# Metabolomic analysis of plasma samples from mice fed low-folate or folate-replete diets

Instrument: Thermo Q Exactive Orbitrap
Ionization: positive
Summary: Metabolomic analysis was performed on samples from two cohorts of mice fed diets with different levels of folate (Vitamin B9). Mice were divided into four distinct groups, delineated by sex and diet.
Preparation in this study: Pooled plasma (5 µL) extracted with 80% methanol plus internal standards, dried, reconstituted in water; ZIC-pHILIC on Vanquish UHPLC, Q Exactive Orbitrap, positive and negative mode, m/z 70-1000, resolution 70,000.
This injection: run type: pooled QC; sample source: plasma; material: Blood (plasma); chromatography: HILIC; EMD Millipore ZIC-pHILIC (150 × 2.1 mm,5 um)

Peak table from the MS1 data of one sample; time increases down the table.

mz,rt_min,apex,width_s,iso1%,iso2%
182.081,0.12,4.0e4,13,-,-
71.085,0.14,3.9e4,7,-,-
132.102,0.18,5.7e4,10,-,-
212.116,0.18,5.2e4,16,-,-
186.160,0.18,4.3e4,7,-,-
759.570,0.20,4.4e4,17,-,-
267.172,0.20,3.9e4,16,-,-
238.180,0.22,4.2e4,12,-,-
211.108,0.22,3.9e4,11,-,-
71.085,0.24,4.3e4,10,-,-
89.079,0.24,4.1e4,12,-,-
165.091,0.24,3.7e4,18,-,-
212.179,0.26,1.1e5,7,-,-
142.098,0.26,6.1e4,81,-,-
87.055,0.26,4.8e4,12,-,-
81.070,0.26,4.7e4,74,-,-
154.061,0.26,4.3e4,28,-,-
266.139,0.26,4.2e4,40,-,-
115.087,0.26,4.2e4,19,-,-
113.090,0.28,5.6e4,35,-,-
212.016,0.32,1.1e5,12,-,-
188.130,0.32,5.9e4,34,-,-
278.903,0.32,4.7e4,62,-,-
295.165,0.32,4.6e4,6,-,-
213.185,0.32,4.2e4,18,-,-
448.350,0.34,4.4e4,5,-,-
231.159,0.36,4.1e4,11,-,-
299.258,0.36,3.9e4,13,-,-
495.935,0.38,5.1e4,75,-,-
71.085,0.38,4.4e4,24,-,-
261.160,0.40,4.4e4,28,-,-
216.123,0.40,4.1e4,7,-,-
213.094,0.42,2.0e5,57,-,-
111.080,0.42,4.8e4,12,-,-
138.091,0.42,3.8e4,11,-,-
258.243,0.44,4.4e4,10,-,-
105.074,0.44,4.0e4,13,-,-
538.013,0.46,4.6e4,13,-,-
212.060,0.46,4.4e4,23,-,-
149.096,0.46,3.9e4,10,-,-
141.102,0.48,4.2e4,22,-,-
390.964,0.48,4.2e4,45,-,-
813.683,0.48,4.0e4,10,-,-
186.113,0.48,4.0e4,16,-,-
171.076,0.48,3.8e4,27,-,-
84.056,0.50,5.1e4,41,-,-
172.072,0.50,4.7e4,12,-,-
251.201,0.50,4.1e4,15,-,-
319.166,0.52,4.0e4,22,-,-
278.248,0.52,4.0e4,41,-,-
882.756,0.52,3.8e4,12,-,-
191.093,0.54,3.9e4,8,-,-
394.046,0.56,4.4e4,10,-,-
899.787,0.56,4.1e4,15,-,-
222.112,0.58,5.6e4,11,-,-
143.107,0.58,5.2e4,38,-,-
174.157,0.58,4.8e4,23,-,-
112.051,0.58,4.4e4,34,-,-
229.118,0.58,4.4e4,27,-,-
236.165,0.58,3.9e4,8,-,-
212.112,0.60,6.2e4,21,-,-
123.040,0.60,5.2e4,17,-,-
245.149,0.60,5.1e4,15,-,-
280.121,0.60,5.0e4,21,-,-
252.159,0.60,4.5e4,29,-,-
137.108,0.60,4.2e4,22,-,-
155.118,0.60,3.7e4,15,-,-
212.076,0.62,5.6e4,13,-,-
207.088,0.62,4.5e4,41,-,-
262.124,0.62,4.4e4,10,-,-
140.107,0.62,4.0e4,12,-,-
194.154,0.62,4.0e4,19,-,-
243.134,0.62,3.9e4,10,-,-
331.201,0.64,5.5e4,44,-,-
197.092,0.64,4.1e4,16,-,-
216.123,0.64,3.8e4,16,-,-
135.097,0.66,1.4e5,42,-,-
295.166,0.66,5.0e4,17,-,-
121.101,0.66,4.2e4,10,-,-
128.107,0.68,5.5e4,67,-,-
167.045,0.68,4.9e4,19,-,-
143.040,0.68,4.2e4,50,-,-
177.148,0.68,3.9e4,13,-,-
135.143,0.70,8.6e4,18,-,-
313.143,0.70,5.0e4,30,-,-
209.069,0.70,4.5e4,52,-,-
113.132,0.70,4.0e4,22,-,-
277.107,0.70,3.9e4,17,-,-
591.922,0.70,3.8e4,34,-,-
144.102,0.70,3.8e4,29,-,-
238.199,0.72,1.1e5,70,-,-
212.174,0.74,8.8e4,12,-,-
212.078,0.74,6.7e4,31,-,-
205.108,0.74,4.0e4,22,-,-
186.113,0.76,4.3e4,23,-,-
462.146,0.80,4.6e4,13,-,-
137.108,0.80,4.4e4,16,-,-
185.154,0.80,4.2e4,29,-,-
105.074,0.80,4.0e4,11,-,-
242.158,0.80,3.8e4,15,-,-
392.960,0.82,4.1e4,7,-,-
135.107,0.84,1.7e5,63,-,-
261.160,0.84,4.7e4,25,-,-
244.191,0.84,4.2e4,25,-,-
247.227,0.84,4.2e4,41,-,-
248.164,0.84,4.0e4,47,-,-
182.093,0.86,5.2e4,31,-,-
163.098,0.86,4.4e4,25,-,-
184.097,0.86,4.3e4,12,-,-
138.091,0.86,4.3e4,21,-,-
174.992,0.86,4.1e4,18,-,-
82.065,0.86,3.8e4,22,-,-
154.061,0.86,3.8e4,7,-,-
299.258,0.86,3.7e4,7,-,-
538.013,0.88,4.0e4,13,-,-
308.197,0.88,3.8e4,16,-,-
424.363,0.88,3.7e4,12,-,-
135.143,0.90,8.0e4,45,-,-
212.112,0.90,6.8e4,21,-,-
229.191,0.90,4.9e4,63,-,-
146.081,0.92,5.5e4,50,-,-
212.060,0.92,4.4e4,8,-,-
89.071,0.92,4.1e4,35,-,-
98.071,0.95,2.8e5,5,-,-
101.071,0.95,2.0e5,5,-,-
154.098,0.95,9.1e4,12,-,-
137.082,0.95,8.3e4,12,-,-
170.093,0.95,5.7e4,28,-,-
188.130,0.95,5.5e4,29,-,-
171.076,0.95,5.0e4,38,-,-
123.067,0.95,4.9e4,11,-,-
87.055,0.95,4.8e4,12,-,-
172.072,0.95,4.6e4,11,-,-
122.096,0.95,4.5e4,24,-,-
120.081,0.95,4.4e4,38,-,-
130.123,0.95,4.2e4,47,-,-
96.044,0.95,4.2e4,18,-,-
205.108,0.95,4.1e4,18,-,-
99.080,0.95,4.0e4,35,-,-
209.154,0.97,5.0e4,42,-,-
211.144,0.97,4.0e4,38,-,-
112.051,0.97,4.0e4,28,-,-
203.107,0.97,3.8e4,12,-,-
182.085,0.99,1.6e5,31,-,-
212.016,0.99,1.0e5,7,-,-
135.061,0.99,5.3e4,7,-,-
234.149,0.99,4.3e4,22,-,-
85.076,1.01,2.3e5,5,-,-
135.096,1.01,1.4e5,27,-,-
899.786,1.01,5.3e4,27,-,-
426.883,1.01,5.2e4,47,-,-
183.138,1.01,3.8e4,12,-,-
212.176,1.03,1.4e5,36,-,-
179.107,1.03,4.1e4,6,-,-
358.162,1.03,4.0e4,8,-,-
212.081,1.05,1.2e5,68,-,-
148.087,1.05,7.8e4,41,-,-
156.110,1.05,4.2e4,70,-,-
515.988,1.07,4.8e4,27,-,-
239.212,1.07,4.0e4,7,-,-
469.938,1.09,4.9e4,17,-,-
184.133,1.09,4.7e4,31,-,-
131.086,1.09,4.3e4,22,-,-
177.128,1.09,3.7e4,8,-,-
135.144,1.11,6.4e4,7,-,-
101.096,1.11,5.0e4,40,-,-
182.081,1.11,4.2e4,7,-,-
318.939,1.13,4.4e4,8,-,-
319.166,1.15,4.9e4,33,-,-
486.281,1.15,4.6e4,10,-,-
482.405,1.15,4.3e4,19,-,-
155.082,1.17,5.4e4,34,-,-
273.134,1.17,4.4e4,38,-,-
291.170,1.17,3.8e4,11,-,-
71.085,1.19,6.2e4,17,-,-
197.154,1.19,5.8e4,13,-,-
237.911,1.19,5.6e4,58,-,-
85.076,1.21,2.8e5,5,-,-
788.612,1.21,5.1e4,18,-,-
293.174,1.21,4.7e4,28,-,-
416.028,1.21,4.6e4,59,-,-
278.248,1.21,4.4e4,12,-,-
198.149,1.21,3.8e4,24,-,-
422.184,1.21,3.7e4,13,-,-
237.170,1.21,3.7e4,6,-,-
113.090,1.23,4.8e4,38,-,-
244.191,1.23,4.3e4,8,-,-
132.102,1.23,4.1e4,46,-,-
154.061,1.23,3.8e4,12,-,-
904.827,1.25,5.3e4,41,-,-
252.159,1.25,4.7e4,17,-,-
150.091,1.25,4.3e4,21,-,-
212.015,1.27,1.1e5,10,-,-
318.300,1.27,6.8e4,23,-,-
135.061,1.27,6.5e4,11,-,-
313.143,1.27,5.0e4,25,-,-
165.077,1.27,4.7e4,7,-,-
154.098,1.27,4.1e4,11,-,-
139.075,1.29,5.2e4,36,-,-
390.964,1.29,4.6e4,16,-,-
135.144,1.31,7.9e4,18,-,-
123.040,1.31,5.5e4,41,-,-
231.159,1.31,4.6e4,12,-,-
135.109,1.33,7.3e4,18,-,-
421.200,1.33,6.2e4,34,-,-
230.118,1.33,4.7e4,21,-,-
186.113,1.33,4.5e4,11,-,-
167.045,1.33,4.3e4,31,-,-
448.350,1.33,4.1e4,15,-,-
591.922,1.33,3.9e4,13,-,-
255.232,1.33,3.8e4,8,-,-
216.123,1.33,3.8e4,10,-,-
211.108,1.35,4.5e4,42,-,-
299.160,1.35,4.2e4,29,-,-
212.081,1.37,1.2e5,16,-,-
183.113,1.37,4.4e4,11,-,-
331.201,1.37,4.2e4,7,-,-
199.108,1.37,3.7e4,12,-,-
110.060,1.39,5.3e4,59,-,-
184.097,1.39,4.2e4,8,-,-
111.080,1.41,4.8e4,50,-,-
196.170,1.41,4.7e4,41,-,-
261.160,1.41,4.6e4,18,-,-
278.903,1.41,4.5e4,10,-,-
155.118,1.41,4.5e4,10,-,-
205.108,1.41,4.2e4,13,-,-
358.162,1.41,3.8e4,15,-,-
135.109,1.43,5.5e4,8,-,-
388.196,1.43,4.9e4,44,-,-
392.960,1.43,4.6e4,28,-,-
462.146,1.43,4.3e4,15,-,-
232.118,1.43,4.3e4,11,-,-
412.890,1.43,4.2e4,12,-,-
135.096,1.47,1.4e5,31,-,-
89.079,1.47,4.6e4,64,-,-
397.915,1.47,4.4e4,24,-,-
441.297,1.47,3.7e4,46,-,-
212.013,1.49,1.5e5,20,-,-
234.185,1.49,4.8e4,35,-,-
165.139,1.51,6.5e4,21,-,-
396.168,1.51,5.3e4,11,-,-
89.840,1.53,2.0e5,9,-,-
909.545,1.53,1.8e5,6,-,-
625.518,1.53,1.6e5,7,-,-
576.500,1.53,8.7e4,7,-,-
200.128,1.53,5.9e4,13,-,-
212.106,1.55,2.8e5,41,-,-
884.543,1.55,2.3e5,5,59,-
212.178,1.55,1.9e5,14,-,-
603.534,1.55,1.8e5,13,-,-
145.986,1.55,1.8e5,99,-,-
837.547,1.55,1.7e5,11,-,-
575.504,1.55,1.2e5,12,-,-
601.518,1.55,1.2e5,12,-,-
92.508,1.55,1.2e5,7,-,-
864.575,1.55,1.1e5,6,-,-
100.509,1.55,8.3e4,5,-,-
122.071,1.55,5.8e4,48,-,-
876.557,1.57,2.0e5,14,-,-
878.568,1.57,1.7e5,12,-,-
748.525,1.57,1.7e5,12,-,-
776.556,1.57,1.2e5,12,-,-
635.543,1.57,1.2e5,9,-,-
86.726,1.57,1.1e5,12,-,-
100.265,1.57,6.5e4,6,-,-
792.550,1.59,2.8e5,12,32,-
740.521,1.59,2.7e5,14,-,-
778.535,1.59,1.9e5,15,-,-
380.173,1.59,1.6e5,22,-,-
628.193,1.59,1.3e5,10,-,-
859.531,1.59,1.3e5,6,-,-
149.045,1.59,9.8e4,12,-,-
207.088,1.59,8.4e4,7,-,-
87.061,1.61,2.7e5,13,-,-
536.166,1.61,2.6e5,10,-,-
89.728,1.61,2.6e5,15,-,-
860.612,1.61,2.3e5,13,73,-
752.557,1.61,2.0e5,15,56,-
771.570,1.61,2.0e5,13,-,-
766.536,1.61,1.9e5,16,-,-
819.607,1.61,1.7e5,12,-,-
86.727,1.61,1.6e5,13,-,-
87.173,1.61,1.6e5,15,-,-
860.542,1.61,1.4e5,14,-,-
636.979,1.61,9.2e4,7,-,-
84.172,1.61,8.9e4,7,-,-
92.844,1.63,3.1e5,15,-,-
794.566,1.63,2.9e5,9,68,-
730.536,1.63,2.8e5,15,50,-
90.064,1.63,2.8e5,17,-,-
89.953,1.63,2.5e5,15,-,-
858.592,1.63,2.3e5,12,-,-
90.176,1.63,1.8e5,16,-,-
92.731,1.63,1.8e5,22,-,-
754.535,1.63,1.7e5,10,-,-
747.572,1.63,1.6e5,16,-,-
189.641,1.63,1.6e5,15,-,-
84.060,1.63,1.6e5,12,-,-
729.589,1.63,1.6e5,22,-,-
690.560,1.63,1.5e5,9,-,-
742.537,1.63,1.5e5,13,-,-
84.619,1.63,1.4e5,21,-,-
87.285,1.63,1.4e5,23,-,-
724.527,1.63,1.2e5,16,-,-
92.842,1.63,1.2e5,15,-,-
92.620,1.63,1.2e5,14,-,-
778.571,1.63,1.2e5,6,-,-
790.537,1.63,8.4e4,10,-,-
171.100,1.63,8.1e4,8,-,-
85.842,1.63,7.4e4,7,-,-
371.101,1.65,3.1e5,12,-,-
90.290,1.65,2.5e5,16,-,-
92.508,1.65,2.1e5,9,-,-
399.250,1.65,1.9e5,9,-,-
90.401,1.65,1.6e5,19,-,-
105.954,1.65,1.3e5,82,-,-
190.071,1.65,1.3e5,7,-,-
658.539,1.65,1.3e5,9,-,-
123.964,1.65,1.0e5,31,-,-
123.117,1.65,9.7e4,9,-,-
84.059,1.65,8.1e4,8,-,-
151.123,1.65,6.0e4,6,-,-
759.499,1.67,2.8e5,14,48,-
87.509,1.67,2.7e5,20,-,-
745.556,1.67,2.6e5,21,-,-
634.539,1.67,2.4e5,15,-,-
389.111,1.67,2.3e5,8,-,-
790.573,1.67,2.1e5,14,79,-
862.627,1.67,2.1e5,14,-,-
689.557,1.67,2.0e5,19,-,-
225.060,1.67,1.9e5,13,-,-
87.623,1.67,1.8e5,9,-,-
355.070,1.67,1.7e5,17,-,-
684.201,1.67,1.5e5,21,59,-
759.130,1.67,1.4e5,10,-,-
87.622,1.67,1.3e5,21,-,-
264.090,1.67,1.2e5,6,-,-
87.734,1.67,9.0e4,6,-,-
196.649,1.67,8.8e4,10,-,-
758.510,1.69,2.9e5,7,-,-
224.063,1.69,2.5e5,16,-,-
836.543,1.69,2.4e5,26,-,-
824.614,1.69,2.3e5,15,51,-
769.591,1.69,2.2e5,13,67,-
742.573,1.69,2.1e5,17,68,-
84.731,1.69,1.3e5,8,-,-
638.569,1.69,1.3e5,12,-,-
78.174,1.69,1.3e5,17,-,-
758.018,1.69,1.2e5,12,-,-
154.123,1.69,1.1e5,19,-,-
767.540,1.69,1.1e5,10,-,-
248.059,1.69,9.3e4,16,-,-
135.060,1.69,8.1e4,25,-,-
702.561,1.70,3.1e5,20,-,-
820.619,1.70,2.3e5,21,-,-
299.258,1.70,2.3e5,17,-,-
796.523,1.70,2.1e5,19,-,-
322.077,1.70,2.1e5,20,-,-
636.555,1.70,2.1e5,21,-,-
796.617,1.70,2.0e5,23,54,-
421.317,1.70,2.0e5,15,-,-
312.326,1.70,1.7e5,19,-,-
280.162,1.70,1.7e5,29,-,-
297.159,1.70,1.7e5,16,-,-
195.123,1.70,1.7e5,8,-,-
864.575,1.70,1.6e5,27,-,-
117.070,1.70,1.5e5,16,-,-
466.175,1.70,1.5e5,8,-,-
392.254,1.70,1.4e5,10,-,-
610.539,1.70,1.3e5,16,-,-
339.289,1.70,1.3e5,16,-,-
732.607,1.70,1.1e5,10,-,-
189.892,1.70,7.1e4,7,-,-
787.664,1.72,3.0e5,33,-,-
265.252,1.72,2.9e5,12,-,-
315.174,1.72,2.9e5,10,26,-
785.649,1.72,2.4e5,23,-,-
818.604,1.72,2.3e5,16,-,-
284.295,1.72,2.1e5,10,-,-
357.049,1.72,2.0e5,15,-,-
281.051,1.72,1.9e5,14,-,-
101.071,1.72,1.9e5,6,-,-
415.211,1.72,1.7e5,20,-,-
245.226,1.72,1.6e5,17,-,-
716.521,1.72,1.3e5,9,-,-
553.406,1.72,1.2e5,23,-,-
332.119,1.72,1.2e5,8,-,-
175.148,1.72,1.2e5,34,-,-
267.172,1.72,9.8e4,10,-,-
81.045,1.72,8.1e4,12,-,-
219.195,1.74,2.6e5,19,-,-
746.604,1.74,2.3e5,21,55,-
295.226,1.74,2.1e5,16,-,-
184.070,1.74,2.0e5,17,-,-
331.002,1.74,1.9e5,28,-,-
346.168,1.74,1.7e5,9,-,-
321.242,1.74,1.6e5,7,-,-
84.731,1.74,1.1e5,7,-,-
793.555,1.74,1.1e5,8,-,-
92.508,1.74,1.0e5,8,-,-
